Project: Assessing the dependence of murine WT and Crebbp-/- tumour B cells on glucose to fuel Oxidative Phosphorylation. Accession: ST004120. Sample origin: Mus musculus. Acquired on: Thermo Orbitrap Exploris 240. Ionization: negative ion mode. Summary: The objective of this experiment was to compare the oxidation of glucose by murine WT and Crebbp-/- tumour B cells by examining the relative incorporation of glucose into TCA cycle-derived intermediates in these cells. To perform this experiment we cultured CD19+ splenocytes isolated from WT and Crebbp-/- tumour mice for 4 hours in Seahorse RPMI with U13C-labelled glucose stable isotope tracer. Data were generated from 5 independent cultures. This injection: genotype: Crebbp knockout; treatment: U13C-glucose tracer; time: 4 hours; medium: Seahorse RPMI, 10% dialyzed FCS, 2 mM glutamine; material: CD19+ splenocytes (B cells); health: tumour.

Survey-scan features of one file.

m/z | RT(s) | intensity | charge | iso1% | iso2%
194.906 | 844 | 2.0e6 | - | - | -
94.981 | 847 | 2.0e6 | - | - | -
94.981 | 853 | 1.8e6 | - | - | -
166.054 | 855 | 2.0e6 | - | - | -
94.981 | 859 | 1.9e6 | - | - | -
94.981 | 861 | 1.9e6 | - | - | -
94.981 | 866 | 1.9e6 | - | - | -
166.054 | 874 | 1.9e6 | - | - | -
94.981 | 879 | 1.9e6 | - | - | -
166.054 | 882 | 1.8e6 | - | - | -
194.906 | 883 | 2.1e6 | - | - | -
166.054 | 894 | 1.6e6 | - | - | -
188.939 | 897 | 8.0e5 | - | - | -
100.986 | 898 | 2.8e6 | - | - | -
162.960 | 898 | 2.0e6 | - | - | -
122.968 | 898 | 1.5e6 | - | - | -
80.965 | 900 | 8.1e5 | - | - | -
122.968 | 901 | 5.1e6 | - | - | -
163.062 | 901 | 1.1e6 | - | - | -
162.960 | 905 | 2.6e7 | - | - | -
122.968 | 905 | 1.6e7 | - | - | -
188.939 | 905 | 1.3e7 | - | - | -
80.012 | 905 | 2.1e6 | - | - | -
116.929 | 905 | 1.4e6 | - | - | -
96.988 | 906 | 1.0e6 | - | - | -
122.968 | 907 | 2.3e7 | - | - | -
166.957 | 907 | 9.2e6 | - | - | -
144.975 | 907 | 3.1e6 | 1 | 3 | -
163.062 | 908 | 1.2e6 | - | - | -
228.932 | 909 | 7.4e7 | 1 | 3 | -
738.756 | 909 | 1.4e6 | - | - | -
145.984 | 909 | 9.6e5 | - | - | -
665.779 | 910 | 3.0e6 | 1 | 12 | -
335.900 | 910 | 1.7e6 | - | - | -
579.811 | 910 | 1.6e6 | 1 | 8 | -
368.384 | 910 | 1.4e6 | 2 | 54 | -
348.387 | 910 | 1.3e6 | 2 | 62 | -
791.738 | 910 | 1.1e6 | 1 | 14 | -
453.850 | 910 | 1.1e6 | - | - | -
336.900 | 910 | 9.2e5 | - | - | -
122.968 | 911 | 2.7e7 | 1 | 2 | 1
188.939 | 911 | 2.6e7 | 1 | 3 | 1
440.860 | 911 | 1.6e7 | 1 | 5 | 3
184.968 | 911 | 1.1e7 | 1 | 3 | -
202.079 | 911 | 4.6e6 | - | - | -
144.975 | 911 | 3.7e6 | - | - | -
685.774 | 911 | 2.0e6 | - | - | -
401.369 | 911 | 1.2e6 | - | - | -
294.904 | 912 | 3.3e7 | 1 | 4 | -
166.957 | 912 | 1.2e7 | 1 | 3 | -
312.914 | 912 | 1.1e7 | 1 | 4 | -
140.978 | 912 | 1.1e7 | 1 | 2 | 1
206.950 | 912 | 8.6e6 | 1 | 3 | 2
824.725 | 912 | 5.9e6 | 1 | 13 | 4
559.814 | 912 | 2.3e6 | 1 | 8 | -
632.793 | 912 | 1.7e6 | 1 | 11 | -
771.743 | 912 | 1.3e6 | - | - | -
230.936 | 912 | 1.1e6 | - | - | -
654.788 | 912 | 9.3e5 | 1 | 18 | -
228.932 | 913 | 7.5e7 | - | - | -
162.960 | 913 | 5.5e7 | 1 | 1 | 1
400.868 | 913 | 4.8e7 | 1 | 4 | 2
334.896 | 913 | 4.4e7 | - | - | -
122.968 | 913 | 3.0e7 | 1 | 1 | 1
100.986 | 913 | 1.9e7 | - | - | -
268.924 | 913 | 1.8e7 | 1 | 3 | -
347.886 | 913 | 1.7e7 | - | - | -
367.882 | 913 | 1.5e7 | - | - | -
612.796 | 913 | 1.0e7 | 1 | 8 | -
506.832 | 913 | 1.0e7 | 1 | 7 | -
546.825 | 913 | 4.8e6 | 1 | 7 | 3
80.012 | 913 | 2.8e6 | 1 | 4 | -
202.953 | 913 | 2.2e6 | - | - | -
314.900 | 913 | 2.2e6 | 1 | 7 | -
484.850 | 913 | 2.0e6 | 1 | 7 | -
96.988 | 913 | 1.5e6 | - | - | -
272.922 | 913 | 1.3e6 | - | - | -
480.853 | 913 | 8.0e5 | - | - | -
378.886 | 913 | 7.9e5 | - | - | -
718.761 | 914 | 3.3e6 | - | - | -
100.986 | 917 | 1.7e7 | - | - | -
94.981 | 922 | 1.6e6 | - | - | -
163.062 | 922 | 1.0e6 | - | - | -
80.965 | 923 | 8.3e5 | - | - | -
204.913 | 925 | 1.3e6 | 1 | 3 | -
116.960 | 925 | 9.9e5 | - | - | -
408.855 | 925 | 8.9e5 | 1 | 10 | -
416.842 | 926 | 1.4e6 | 1 | 5 | 5
166.054 | 926 | 1.1e6 | - | - | -
350.870 | 926 | 1.0e6 | 1 | 4 | 5
244.906 | 927 | 1.4e6 | 1 | 3 | 8
310.878 | 927 | 1.1e6 | 1 | 3 | 8
138.942 | 928 | 1.1e6 | - | - | -
432.816 | 928 | 9.4e5 | 1 | 7 | 9
116.960 | 929 | 2.9e6 | - | - | -
220.887 | 929 | 1.8e6 | - | - | -
204.913 | 929 | 1.6e6 | - | - | -
178.934 | 929 | 8.6e5 | - | - | -
95.986 | 930 | 2.4e6 | - | - | -
94.981 | 930 | 1.6e6 | - | - | -
326.852 | 930 | 9.2e5 | 1 | 4 | 13
260.880 | 932 | 1.2e6 | 1 | 3 | 15
72.970 | 933 | 2.0e6 | - | - | -
138.942 | 933 | 1.4e6 | - | - | -
182.931 | 933 | 8.7e5 | - | - | -
342.825 | 933 | 8.1e5 | 1 | 4 | 21
220.887 | 933 | 2.9e6 | 1 | 3 | 15
95.986 | 934 | 3.5e6 | - | - | -
163.062 | 934 | 9.9e5 | - | - | -
116.960 | 935 | 5.5e6 | 1 | 1 | 8
236.861 | 935 | 2.7e6 | 1 | 2 | 22
139.976 | 935 | 1.7e6 | - | - | -
276.854 | 935 | 1.2e6 | 1 | 3 | 23
198.905 | 935 | 1.0e6 | 1 | 2 | 16
154.915 | 935 | 8.8e5 | - | - | -
358.799 | 935 | 8.1e5 | - | - | -
95.986 | 936 | 3.6e6 | 1 | 2 | 8
160.949 | 936 | 2.7e6 | 1 | 2 | 9
100.986 | 937 | 1.6e6 | - | - | -
94.981 | 939 | 1.5e6 | - | - | -
94.981 | 945 | 1.7e6 | - | - | -
166.054 | 946 | 1.4e6 | - | - | -
94.981 | 951 | 1.7e6 | - | - | -
94.981 | 954 | 1.8e6 | - | - | -
166.054 | 956 | 1.6e6 | - | - | -
194.906 | 956 | 1.1e6 | - | - | -
94.981 | 957 | 1.6e6 | - | - | -
166.054 | 959 | 1.7e6 | - | - | -
166.054 | 965 | 1.8e6 | - | - | -
163.062 | 965 | 8.7e5 | - | - | -
166.054 | 972 | 1.8e6 | - | - | -
166.054 | 981 | 1.9e6 | - | - | -
194.906 | 981 | 1.3e6 | - | - | -
94.981 | 989 | 1.6e6 | - | - | -
194.906 | 990 | 1.9e6 | - | - | -
166.054 | 997 | 1.9e6 | - | - | -
94.981 | 999 | 1.6e6 | - | - | -
166.054 | 1003 | 2.0e6 | - | - | -
94.981 | 1008 | 1.6e6 | - | - | -
194.906 | 1010 | 1.4e6 | - | - | -
166.054 | 1015 | 2.0e6 | - | - | -
163.062 | 1016 | 8.6e5 | - | - | -
94.981 | 1021 | 1.6e6 | - | - | -
116.929 | 1023 | 1.7e6 | - | - | -
194.906 | 1025 | 1.1e6 | - | - | -
94.981 | 1027 | 1.5e6 | - | - | -
166.054 | 1028 | 2.0e6 | - | - | -
166.054 | 1031 | 2.0e6 | - | - | -
194.906 | 1041 | 8.0e5 | - | - | -
94.981 | 1048 | 1.6e6 | - | - | -
166.054 | 1053 | 2.1e6 | - | - | -
163.062 | 1054 | 8.3e5 | - | - | -
94.981 | 1055 | 1.5e6 | - | - | -
94.981 | 1062 | 1.5e6 | - | - | -
166.054 | 1063 | 2.1e6 | - | - | -
163.062 | 1064 | 8.0e5 | - | - | -
94.981 | 1065 | 1.5e6 | - | - | -
194.906 | 1067 | 8.1e5 | - | - | -
166.054 | 1069 | 2.1e6 | - | - | -
163.062 | 1073 | 8.2e5 | - | - | -
94.981 | 1086 | 1.4e6 | - | - | -
94.981 | 1088 | 1.5e6 | - | - | -
94.981 | 1103 | 1.5e6 | - | - | -
166.054 | 1105 | 2.2e6 | - | - | -
94.981 | 1120 | 1.4e6 | - | - | -
166.054 | 1122 | 2.2e6 | - | - | -
166.054 | 1138 | 2.2e6 | - | - | -
94.981 | 1138 | 1.3e6 | - | - | -
194.906 | 1144 | 1.1e6 | - | - | -
163.062 | 1145 | 8.3e5 | - | - | -
166.054 | 1146 | 3.0e6 | - | - | -
80.965 | 1149 | 8.7e5 | - | - | -
166.054 | 1152 | 3.6e6 | - | - | -
135.093 | 1152 | 1.4e6 | - | - | -
186.104 | 1152 | 8.4e5 | - | - | -
94.981 | 1154 | 2.1e6 | - | - | -
163.062 | 1154 | 9.7e5 | - | - | -
94.981 | 1156 | 2.0e6 | - | - | -
135.093 | 1157 | 2.0e6 | - | - | -
186.104 | 1157 | 9.6e5 | - | - | -
172.958 | 1157 | 9.5e5 | - | - | -
80.965 | 1159 | 9.1e5 | - | - | -
166.054 | 1160 | 3.8e6 | - | - | -
135.093 | 1162 | 1.9e6 | - | - | -
81.046 | 1162 | 1.5e6 | - | - | -
81.046 | 1165 | 1.7e6 | - | - | -
80.965 | 1165 | 8.3e5 | - | - | -
81.046 | 1168 | 1.9e6 | - | - | -
166.054 | 1170 | 3.5e6 | - | - | -
81.046 | 1174 | 1.8e6 | - | - | -
163.062 | 1177 | 1.2e6 | - | - | -
81.046 | 1180 | 1.7e6 | - | - | -
81.046 | 1182 | 1.8e6 | - | - | -
163.062 | 1183 | 1.2e6 | - | - | -
81.046 | 1185 | 1.8e6 | - | - | -
135.093 | 1185 | 1.8e6 | - | - | -
94.981 | 1185 | 1.8e6 | - | - | -
157.123 | 1185 | 7.9e5 | - | - | -
81.046 | 1191 | 2.1e6 | - | - | -
135.093 | 1193 | 2.0e6 | - | - | -
